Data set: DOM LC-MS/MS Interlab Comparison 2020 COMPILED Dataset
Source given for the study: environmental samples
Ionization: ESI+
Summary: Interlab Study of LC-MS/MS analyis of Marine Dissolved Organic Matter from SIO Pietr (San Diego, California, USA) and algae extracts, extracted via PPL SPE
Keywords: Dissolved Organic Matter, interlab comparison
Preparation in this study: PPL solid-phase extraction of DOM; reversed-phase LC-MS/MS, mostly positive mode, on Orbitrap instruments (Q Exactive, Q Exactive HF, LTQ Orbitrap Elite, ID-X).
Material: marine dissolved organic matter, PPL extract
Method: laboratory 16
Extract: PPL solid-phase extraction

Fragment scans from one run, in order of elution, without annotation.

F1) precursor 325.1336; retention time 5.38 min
325.135	100
307.123	82
261.116	67
219.104	67
247.099	67
173.099	59
201.094	55
279.128	54
177.094	50
205.088	50

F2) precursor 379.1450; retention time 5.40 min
379.146	100
361.137	55
347.165	45
315.129	40
361.178	34
333.140	33
347.126	30
329.152	29
227.110	29
255.105	28

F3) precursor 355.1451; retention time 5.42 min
337.253	100
319.243	67
231.105	66
355.146	64
277.113	59
259.100	54
291.128	52
337.133	51
319.124	46
217.089	45

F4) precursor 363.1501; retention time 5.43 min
363.155	100
345.142	26
257.121	20
299.133	20
317.145	19
331.131	17
285.118	16
271.138	15
303.131	15
271.104	13

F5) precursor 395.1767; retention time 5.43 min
377.174	100
377.124	95
349.135	72
317.108	70
271.101	64
363.116	64
243.105	62
331.123	61
303.129	57
271.136	51

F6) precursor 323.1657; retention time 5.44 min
305.153	100
98.061	70
323.162	61
120.083	55
291.137	47
245.134	40
180.105	37
84.046	27
277.112	26
217.088	26

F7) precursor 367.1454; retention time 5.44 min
367.147	100
349.136	51
321.139	40
335.126	36
303.127	35
289.113	34
261.117	34
201.094	31
243.106	29
215.110	28

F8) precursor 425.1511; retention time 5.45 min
347.119	100
407.136	90
301.112	90
361.132	83
393.123	80
315.127	69
379.144	66
227.110	65
393.169	63
109.067	62

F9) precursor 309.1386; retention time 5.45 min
291.130	100
203.110	96
245.120	90
189.094	89
231.103	75
217.125	75
263.134	75
277.122	68
175.114	61
203.073	60

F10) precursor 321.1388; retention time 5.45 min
275.133	100
289.159	100
215.109	95
303.130	86
257.122	85
201.094	73
173.099	69
229.125	66
243.103	66
289.121	63

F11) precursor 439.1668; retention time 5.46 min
439.166	100
421.159	42
407.146	36
375.154	33
361.136	33
343.124	31
389.130	31
315.128	30
297.117	28
403.144	26

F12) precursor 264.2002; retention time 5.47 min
264.200	100
91.056	60
172.136	28
58.066	9
69.071	4
129.093	3
232.137	2
246.115	2
204.104	2
232.100	2

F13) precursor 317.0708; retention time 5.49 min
317.070	100
302.047	74
271.137	5
299.134	3
257.121	3
211.115	3
271.101	3
243.104	3
229.125	3
157.103	3

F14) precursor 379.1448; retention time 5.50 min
379.146	100
361.135	47
315.128	41
333.139	36
287.133	31
347.164	30
301.112	29
273.117	28
319.125	27
227.110	27

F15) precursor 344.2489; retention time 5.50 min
102.093	100
344.248	38
123.119	18
62.061	6
81.071	5
101.025	5
128.109	4
84.082	3
119.036	3
184.172	2

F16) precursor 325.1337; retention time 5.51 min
325.131	100
261.115	66
307.124	62
219.104	58
279.128	58
247.099	55
201.094	46
173.099	45
233.119	43
205.088	41

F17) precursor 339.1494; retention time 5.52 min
339.151	100
275.133	55
215.110	54
261.115	51
321.140	50
59.050	49
303.127	45
201.094	45
233.119	44
173.098	41

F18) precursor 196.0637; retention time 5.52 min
154.052	100
196.063	83
140.036	63
182.048	45
136.078	7
164.072	4
150.103	4
178.125	3
136.041	3
178.097	2

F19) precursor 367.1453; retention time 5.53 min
367.147	100
349.136	49
335.124	43
289.112	42
243.105	42
321.139	37
303.128	35
261.117	30
215.109	28
173.099	28

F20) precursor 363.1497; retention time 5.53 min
363.155	100
345.142	33
317.144	26
257.121	25
299.132	22
271.137	19
303.129	18
331.130	18
243.105	18
215.110	18

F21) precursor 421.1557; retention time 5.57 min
421.157	100
403.143	37
375.150	24
357.140	24
343.125	20
297.117	18
389.134	18
361.134	18
385.128	16
315.128	16

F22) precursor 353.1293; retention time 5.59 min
353.128	100
335.156	48
201.094	41
335.118	40
307.122	37
229.089	37
247.099	37
215.110	36
289.112	36
261.114	34

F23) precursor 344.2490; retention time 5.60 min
102.093	100
344.248	31
123.119	18
81.071	6
62.061	6
84.082	4
101.025	4
128.109	3
119.036	3
86.098	3

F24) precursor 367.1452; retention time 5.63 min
367.147	100
349.135	57
303.128	47
289.112	42
321.139	39
335.125	37
243.106	36
215.110	32
275.131	30
173.099	28

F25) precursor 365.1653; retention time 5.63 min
365.171	100
347.156	60
347.119	43
333.148	37
319.123	37
301.148	36
231.104	36
273.117	36
259.100	33
245.120	33

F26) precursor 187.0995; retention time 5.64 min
137.062	100
109.066	53
81.071	18
127.077	6
111.046	5
155.073	4
93.071	2

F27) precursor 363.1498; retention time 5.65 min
345.141	100
317.144	92
299.133	85
271.138	68
285.118	62
303.131	59
331.130	57
257.120	56
229.125	54
219.118	54

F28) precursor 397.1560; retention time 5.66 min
397.154	100
379.144	57
319.123	54
333.139	50
273.116	50
301.112	44
361.133	44
365.133	43
173.099	39
259.100	36

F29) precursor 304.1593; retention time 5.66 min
182.120	100
304.159	62
82.066	13
105.035	7
150.094	6
108.082	3
119.051	2

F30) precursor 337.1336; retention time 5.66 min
337.138	100
245.095	43
231.105	42
291.127	37
319.124	36
305.115	35
273.117	31
259.102	29
245.121	29
277.116	28
